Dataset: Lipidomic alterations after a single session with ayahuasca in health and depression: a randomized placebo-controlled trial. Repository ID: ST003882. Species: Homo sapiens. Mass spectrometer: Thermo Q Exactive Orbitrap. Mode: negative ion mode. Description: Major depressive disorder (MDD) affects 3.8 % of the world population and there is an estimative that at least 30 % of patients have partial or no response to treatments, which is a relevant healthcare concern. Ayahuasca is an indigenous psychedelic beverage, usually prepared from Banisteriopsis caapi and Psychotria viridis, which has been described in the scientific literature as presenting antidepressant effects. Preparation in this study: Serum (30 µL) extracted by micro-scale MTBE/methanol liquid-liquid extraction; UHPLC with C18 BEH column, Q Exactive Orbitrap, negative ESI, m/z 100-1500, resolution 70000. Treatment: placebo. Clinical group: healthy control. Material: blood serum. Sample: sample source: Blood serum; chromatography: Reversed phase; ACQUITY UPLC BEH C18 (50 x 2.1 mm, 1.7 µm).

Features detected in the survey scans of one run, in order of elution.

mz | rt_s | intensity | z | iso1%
227.129 | 608 | 1.5e5 | - | -
417.250 | 608 | 1.5e5 | - | -
213.015 | 608 | 1.5e5 | - | -
461.240 | 608 | 1.4e5 | - | -
347.171 | 608 | 1.4e5 | - | -
391.305 | 608 | 1.4e5 | - | -
124.849 | 608 | 1.3e5 | - | -
651.247 | 608 | 2.0e5 | - | -
403.197 | 608 | 1.9e5 | - | -
375.166 | 608 | 1.7e5 | - | -
271.228 | 608 | 1.6e5 | - | -
453.395 | 608 | 1.5e5 | - | -
371.171 | 608 | 1.3e5 | - | -
378.059 | 609 | 2.3e5 | - | -
486.309 | 609 | 2.2e5 | - | -
762.600 | 609 | 2.0e5 | - | -
711.342 | 609 | 1.7e5 | - | -
257.103 | 609 | 1.7e5 | - | -
766.343 | 609 | 1.7e5 | - | -
475.255 | 609 | 1.7e5 | - | -
459.260 | 609 | 1.5e5 | - | -
215.129 | 609 | 1.4e5 | - | -
224.993 | 609 | 1.3e5 | - | -
153.092 | 609 | 1.2e5 | - | -
465.280 | 610 | 3.5e5 | - | -
665.583 | 610 | 2.5e5 | - | -
331.176 | 610 | 2.1e5 | - | -
157.051 | 610 | 1.7e5 | - | -
677.609 | 610 | 1.7e5 | - | -
713.300 | 610 | 1.6e5 | - | -
122.033 | 610 | 1.1e5 | - | -
561.326 | 611 | 3.7e5 | - | -
521.278 | 611 | 2.1e5 | - | -
353.928 | 611 | 1.9e5 | - | -
124.847 | 611 | 1.3e5 | - | -
156.998 | 612 | 2.2e5 | - | -
415.198 | 612 | 2.0e5 | - | -
407.282 | 612 | 1.7e5 | - | -
465.040 | 612 | 1.4e5 | - | -
318.037 | 613 | 4.4e5 | - | -
343.176 | 613 | 1.5e5 | - | -
213.026 | 613 | 4.1e5 | - | -
202.997 | 613 | 2.3e5 | - | -
478.986 | 613 | 2.1e5 | - | -
211.134 | 613 | 1.9e5 | - | -
300.912 | 613 | 1.6e5 | - | -
178.124 | 613 | 1.5e5 | - | -
501.416 | 614 | 2.9e5 | - | -
319.034 | 614 | 2.8e5 | - | -
301.166 | 614 | 2.1e5 | - | -
141.011 | 615 | 3.9e5 | - | -
346.879 | 615 | 1.6e5 | - | -
217.088 | 615 | 1.9e5 | - | -
393.268 | 615 | 1.9e5 | - | -
332.884 | 615 | 1.7e5 | - | -
269.013 | 615 | 1.7e5 | - | -
275.026 | 615 | 1.7e5 | - | -
464.016 | 615 | 1.6e5 | - | -
141.022 | 616 | 4.1e5 | - | -
449.098 | 616 | 2.7e5 | - | -
194.989 | 616 | 2.2e5 | - | -
201.077 | 616 | 2.0e5 | - | -
173.045 | 616 | 1.7e5 | - | -
227.165 | 616 | 1.7e5 | - | -
465.431 | 617 | 2.6e5 | - | -
228.205 | 617 | 2.5e5 | - | -
364.889 | 617 | 2.1e5 | - | -
389.290 | 617 | 2.0e5 | - | -
461.240 | 617 | 1.7e5 | - | -
734.569 | 617 | 1.7e5 | - | -
243.124 | 618 | 2.7e5 | - | -
228.045 | 618 | 2.7e5 | - | -
415.234 | 618 | 2.7e5 | - | -
325.311 | 618 | 2.3e5 | - | -
112.982 | 618 | 1.6e5 | - | -
563.283 | 618 | 2.9e5 | - | -
259.155 | 618 | 2.2e5 | - | -
140.972 | 618 | 2.1e5 | - | -
389.182 | 618 | 2.0e5 | - | -
350.850 | 619 | 2.8e5 | - | -
619.350 | 619 | 2.6e5 | - | -
287.912 | 619 | 2.4e5 | - | -
276.959 | 619 | 2.0e5 | - | -
437.276 | 620 | 2.6e5 | - | -
487.290 | 620 | 2.5e5 | - | -
375.203 | 620 | 2.3e5 | - | -
475.254 | 620 | 2.3e5 | - | -
243.160 | 620 | 1.7e5 | - | -
287.045 | 620 | 2.4e5 | - | -
217.108 | 620 | 2.3e5 | - | -
216.918 | 620 | 2.1e5 | - | -
135.045 | 620 | 2.1e5 | - | -
402.998 | 620 | 1.6e5 | - | -
224.023 | 621 | 2.4e5 | - | -
101.061 | 621 | 2.1e5 | - | -
116.929 | 621 | 1.7e5 | - | -
124.848 | 621 | 1.5e5 | - | -
389.077 | 622 | 3.7e5 | - | -
366.270 | 622 | 2.3e5 | - | -
141.053 | 622 | 2.1e5 | - | -
465.042 | 622 | 1.7e5 | - | -
302.999 | 623 | 4.1e5 | - | -
442.980 | 623 | 3.5e5 | - | -
373.010 | 623 | 2.8e5 | - | -
316.924 | 623 | 2.6e5 | - | -
216.988 | 623 | 2.0e5 | - | -
156.944 | 623 | 3.8e5 | - | -
819.313 | 623 | 3.7e5 | - | -
275.026 | 623 | 2.0e5 | - | -
494.899 | 624 | 4.4e5 | - | -
380.033 | 624 | 3.8e5 | - | -
973.784 | 624 | 3.6e5 | - | -
300.081 | 624 | 3.4e5 | - | -
369.301 | 624 | 2.7e5 | - | -
172.142 | 624 | 2.6e5 | - | -
567.378 | 624 | 2.5e5 | - | -
215.010 | 624 | 2.0e5 | - | -
418.955 | 624 | 1.9e5 | - | -
612.366 | 624 | 1.7e5 | - | -
969.829 | 625 | 4.0e5 | - | -
469.312 | 625 | 2.9e5 | - | -
417.323 | 625 | 2.8e5 | - | -
151.040 | 625 | 2.8e5 | - | -
298.157 | 625 | 2.7e5 | - | -
268.901 | 625 | 2.5e5 | - | -
330.947 | 625 | 2.3e5 | - | -
512.856 | 625 | 2.1e5 | - | -
621.002 | 625 | 1.6e5 | - | -
253.217 | 625 | 2.7e5 | - | -
299.186 | 625 | 2.2e5 | - | -
535.386 | 626 | 4.6e5 | - | -
526.331 | 626 | 4.1e5 | - | -
256.946 | 626 | 3.8e5 | - | -
686.569 | 626 | 2.8e5 | - | -
200.945 | 626 | 2.3e5 | - | -
259.155 | 626 | 2.3e5 | - | -
334.939 | 626 | 2.3e5 | - | -
445.258 | 627 | 4.5e5 | - | -
621.208 | 627 | 4.4e5 | - | -
315.927 | 627 | 4.1e5 | - | -
765.341 | 627 | 3.6e5 | 1 | 74
285.026 | 627 | 3.6e5 | - | -
534.821 | 627 | 3.2e5 | - | -
157.051 | 627 | 3.2e5 | - | -
719.655 | 627 | 2.9e5 | - | -
327.254 | 627 | 2.8e5 | - | -
360.017 | 627 | 2.4e5 | - | -
325.311 | 627 | 2.0e5 | - | -
676.292 | 628 | 3.9e5 | - | -
661.347 | 628 | 3.6e5 | - | -
661.526 | 628 | 3.4e5 | - | -
376.891 | 628 | 3.4e5 | - | -
353.930 | 628 | 2.6e5 | - | -
636.326 | 628 | 2.5e5 | - | -
695.631 | 628 | 2.4e5 | - | -
437.026 | 628 | 2.4e5 | - | -
429.213 | 628 | 2.3e5 | - | -
216.917 | 628 | 2.2e5 | - | -
445.244 | 628 | 2.1e5 | - | -
378.985 | 628 | 2.0e5 | - | -
643.355 | 628 | 4.4e5 | - | -
550.840 | 628 | 3.6e5 | - | -
364.889 | 628 | 3.5e5 | - | -
689.310 | 628 | 3.3e5 | - | -
597.217 | 628 | 3.2e5 | - | -
650.800 | 628 | 2.4e5 | - | -
537.015 | 628 | 2.1e5 | - | -
576.902 | 628 | 2.0e5 | - | -
124.847 | 628 | 1.9e5 | - | -
304.964 | 629 | 2.6e5 | - | -
563.276 | 629 | 2.5e5 | - | -
537.679 | 629 | 2.0e5 | - | -
355.011 | 630 | 4.5e5 | - | -
711.343 | 630 | 3.9e5 | - | -
332.884 | 630 | 3.2e5 | - | -
369.301 | 630 | 3.1e5 | - | -
377.004 | 630 | 2.8e5 | - | -
471.281 | 630 | 2.6e5 | - | -
873.303 | 630 | 2.6e5 | - | -
592.922 | 630 | 2.5e5 | - | -
255.961 | 630 | 2.2e5 | - | -
255.949 | 630 | 4.4e5 | - | -
663.629 | 630 | 3.9e5 | 1 | 57
396.876 | 630 | 3.8e5 | - | -
201.113 | 630 | 3.5e5 | - | -
603.324 | 630 | 2.5e5 | - | -
203.030 | 630 | 2.5e5 | - | -
276.943 | 631 | 4.6e5 | - | -
350.850 | 631 | 4.0e5 | - | -
375.894 | 631 | 3.9e5 | - | -
150.002 | 631 | 3.3e5 | - | -
494.828 | 631 | 2.3e5 | - | -
512.856 | 631 | 2.3e5 | - | -
465.574 | 631 | 2.3e5 | - | -
124.849 | 631 | 2.1e5 | - | -
674.349 | 632 | 4.5e5 | - | -
372.886 | 632 | 4.5e5 | - | -
733.565 | 632 | 4.1e5 | - | -
336.952 | 632 | 3.8e5 | - | -
478.985 | 632 | 3.2e5 | - | -
561.452 | 632 | 3.1e5 | - | -
235.954 | 632 | 3.0e5 | - | -
717.338 | 632 | 2.9e5 | - | -
350.948 | 632 | 2.7e5 | - | -
345.156 | 632 | 2.7e5 | - | -
217.088 | 632 | 2.6e5 | - | -
744.295 | 632 | 2.3e5 | - | -
391.316 | 632 | 2.3e5 | - | -
801.302 | 632 | 2.1e5 | - | -
211.134 | 632 | 2.0e5 | - | -
216.004 | 633 | 3.6e5 | - | -
314.873 | 633 | 2.6e5 | - | -
401.999 | 633 | 2.4e5 | - | -
621.474 | 633 | 4.4e5 | - | -
567.378 | 633 | 4.1e5 | - | -
330.947 | 633 | 2.7e5 | - | -
294.888 | 634 | 4.3e5 | - | -
492.962 | 634 | 4.3e5 | - | -
428.915 | 634 | 4.2e5 | - | -
548.314 | 634 | 2.8e5 | - | -
169.087 | 634 | 2.8e5 | - | -
396.983 | 635 | 3.6e5 | - | -
314.981 | 635 | 3.2e5 | - | -
224.023 | 635 | 2.9e5 | - | -
418.955 | 635 | 2.3e5 | - | -
291.008 | 635 | 4.3e5 | - | -
612.367 | 635 | 4.1e5 | - | -
203.991 | 635 | 3.9e5 | - | -
156.001 | 635 | 3.7e5 | - | -
707.655 | 635 | 2.9e5 | - | -
522.239 | 635 | 2.7e5 | - | -
430.851 | 635 | 2.4e5 | - | -
469.311 | 635 | 2.1e5 | - | -
868.607 | 636 | 4.6e5 | - | -
312.899 | 636 | 3.8e5 | - | -
418.968 | 636 | 3.7e5 | - | -
334.993 | 636 | 3.1e5 | - | -
563.276 | 636 | 3.0e5 | - | -
435.861 | 636 | 2.8e5 | - | -
126.987 | 636 | 2.3e5 | - | -
966.853 | 636 | 2.2e5 | - | -
275.150 | 636 | 1.9e5 | - | -
314.916 | 637 | 4.1e5 | - | -
675.521 | 637 | 4.0e5 | - | -
209.004 | 637 | 3.3e5 | - | -
216.918 | 637 | 2.7e5 | - | -
360.017 | 637 | 2.6e5 | - | -
413.221 | 637 | 2.2e5 | - | -
341.196 | 637 | 2.0e5 | - | -
178.124 | 637 | 1.9e5 | - | -
472.917 | 637 | 3.5e5 | - | -
174.992 | 637 | 3.1e5 | - | -
338.914 | 637 | 3.0e5 | - | -
300.081 | 637 | 2.7e5 | - | -
440.950 | 637 | 2.7e5 | - | -
300.912 | 637 | 2.5e5 | - | -
709.346 | 637 | 2.2e5 | - | -
711.304 | 638 | 4.5e5 | 1 | 73
545.458 | 638 | 4.4e5 | - | -
290.884 | 638 | 3.4e5 | - | -
156.998 | 638 | 3.1e5 | - | -
813.336 | 638 | 2.6e5 | - | -
257.052 | 638 | 2.5e5 | - | -
675.348 | 638 | 2.5e5 | - | -
431.030 | 638 | 2.3e5 | - | -
495.338 | 638 | 2.3e5 | - | -
416.976 | 639 | 4.3e5 | - | -
383.984 | 639 | 4.2e5 | - | -
304.964 | 639 | 3.4e5 | - | -
416.942 | 639 | 2.8e5 | - | -
691.366 | 639 | 2.7e5 | - | -
301.078 | 639 | 2.4e5 | - | -
693.339 | 640 | 3.9e5 | - | -
569.355 | 640 | 3.0e5 | - | -
452.456 | 640 | 2.8e5 | - | -
316.924 | 640 | 2.7e5 | - | -
376.891 | 640 | 2.4e5 | - | -
299.186 | 640 | 2.2e5 | - | -
224.993 | 640 | 2.1e5 | - | -
869.611 | 640 | 3.7e5 | - | -
375.294 | 640 | 3.6e5 | - | -
703.661 | 640 | 2.7e5 | - | -
301.166 | 640 | 2.4e5 | - | -
750.304 | 641 | 4.4e5 | - | -
556.857 | 641 | 4.3e5 | - | -
306.027 | 641 | 3.1e5 | - | -
141.011 | 642 | 4.6e5 | - | -
196.994 | 642 | 3.6e5 | - | -
373.011 | 642 | 2.5e5 | - | -
347.171 | 642 | 2.5e5 | - | -
875.302 | 642 | 3.7e5 | - | -
496.890 | 642 | 3.5e5 | - | -
550.840 | 642 | 3.2e5 | - | -
353.930 | 642 | 2.8e5 | - | -
844.511 | 642 | 2.6e5 | - | -
521.278 | 642 | 2.3e5 | - | -
572.877 | 643 | 3.2e5 | - | -
437.026 | 643 | 2.7e5 | - | -
140.972 | 643 | 2.5e5 | - | -
314.873 | 643 | 1.9e5 | - | -
380.033 | 644 | 3.5e5 | - | -
403.197 | 644 | 3.2e5 | - | -
769.367 | 644 | 3.1e5 | - | -
707.656 | 644 | 3.0e5 | - | -
396.393 | 645 | 4.1e5 | - | -
705.676 | 645 | 4.1e5 | - | -
328.959 | 645 | 3.8e5 | - | -
389.077 | 645 | 3.6e5 | - | -
761.703 | 645 | 2.8e5 | - | -
438.967 | 645 | 3.0e5 | - | -
456.935 | 645 | 3.0e5 | - | -
275.026 | 645 | 2.4e5 | - | -
483.002 | 645 | 2.3e5 | - | -
568.948 | 646 | 2.5e5 | - | -
239.129 | 646 | 2.4e5 | - | -
174.993 | 646 | 2.2e5 | - | -
749.702 | 647 | 3.3e5 | - | -
653.492 | 647 | 3.2e5 | - | -
437.276 | 647 | 3.0e5 | - | -
332.884 | 647 | 2.4e5 | - | -
217.088 | 647 | 2.4e5 | - | -
874.304 | 647 | 3.1e5 | - | -
229.108 | 647 | 3.1e5 | - | -
141.061 | 647 | 2.5e5 | - | -
651.247 | 647 | 2.4e5 | - | -
172.142 | 647 | 2.4e5 | - | -
211.134 | 647 | 2.2e5 | - | -
510.918 | 648 | 3.8e5 | - | -
203.030 | 648 | 2.0e5 | - | -
156.001 | 649 | 3.2e5 | - | -
535.386 | 649 | 2.9e5 | - | -
487.290 | 649 | 2.9e5 | - | -
360.016 | 649 | 2.6e5 | - | -
353.929 | 649 | 2.4e5 | - | -
433.244 | 649 | 2.3e5 | - | -
433.208 | 649 | 2.3e5 | - | -
475.255 | 649 | 2.2e5 | - | -
509.352 | 649 | 4.2e5 | - | -
328.885 | 649 | 3.5e5 | - | -
299.187 | 649 | 2.1e5 | - | -
813.336 | 650 | 2.8e5 | - | -
209.004 | 650 | 2.6e5 | - | -
192.139 | 650 | 2.5e5 | - | -
401.182 | 650 | 2.1e5 | - | -
402.000 | 650 | 2.0e5 | - | -
405.269 | 651 | 2.3e5 | - | -
623.573 | 652 | 4.6e5 | - | -
445.258 | 652 | 3.3e5 | - | -
225.113 | 652 | 2.7e5 | - | -
745.708 | 652 | 2.7e5 | - | -
318.037 | 652 | 2.5e5 | - | -
104.303 | 652 | 1.8e5 | - | -
100.934 | 652 | 2.1e5 | - | -
252.979 | 653 | 2.7e5 | - | -
483.001 | 653 | 2.3e5 | - | -
135.045 | 653 | 2.1e5 | - | -
647.635 | 653 | 1.9e5 | - | -
747.724 | 654 | 3.9e5 | - | -
605.462 | 654 | 3.6e5 | - | -
392.905 | 654 | 3.3e5 | - | -
655.507 | 654 | 2.5e5 | - | -
415.197 | 654 | 2.3e5 | - | -
764.523 | 654 | 4.4e5 | - | -
334.993 | 654 | 3.8e5 | - | -
621.002 | 654 | 2.7e5 | - | -
275.026 | 654 | 2.7e5 | - | -
345.192 | 654 | 2.6e5 | - | -
183.103 | 654 | 2.6e5 | - | -
285.271 | 654 | 2.5e5 | - | -
529.463 | 655 | 4.3e5 | - | -
209.969 | 655 | 2.6e5 | - | -
228.045 | 655 | 2.4e5 | - | -
338.240 | 655 | 2.4e5 | - | -
549.365 | 656 | 3.1e5 | - | -
403.234 | 656 | 2.7e5 | - | -
651.247 | 656 | 2.4e5 | - | -
299.186 | 656 | 2.3e5 | - | -
465.280 | 657 | 2.7e5 | - | -
803.750 | 657 | 2.7e5 | - | -
748.726 | 657 | 2.5e5 | - | -
215.165 | 657 | 2.5e5 | - | -
317.019 | 657 | 2.4e5 | - | -
509.360 | 657 | 4.0e5 | - | -
508.518 | 657 | 3.4e5 | - | -
255.124 | 657 | 3.3e5 | - | -
151.040 | 657 | 3.0e5 | - | -
257.052 | 657 | 2.9e5 | - | -
517.302 | 657 | 2.7e5 | - | -
611.387 | 657 | 2.7e5 | - | -
371.208 | 657 | 2.5e5 | - | -
287.187 | 657 | 2.2e5 | - | -
297.008 | 658 | 3.5e5 | - | -
202.030 | 658 | 2.8e5 | - | -
313.130 | 658 | 2.2e5 | - | -
759.403 | 659 | 3.8e5 | - | -
377.967 | 659 | 2.3e5 | - | -
183.033 | 659 | 3.1e5 | - | -
287.045 | 659 | 2.7e5 | - | -
461.240 | 659 | 2.6e5 | - | -
412.951 | 659 | 2.6e5 | - | -
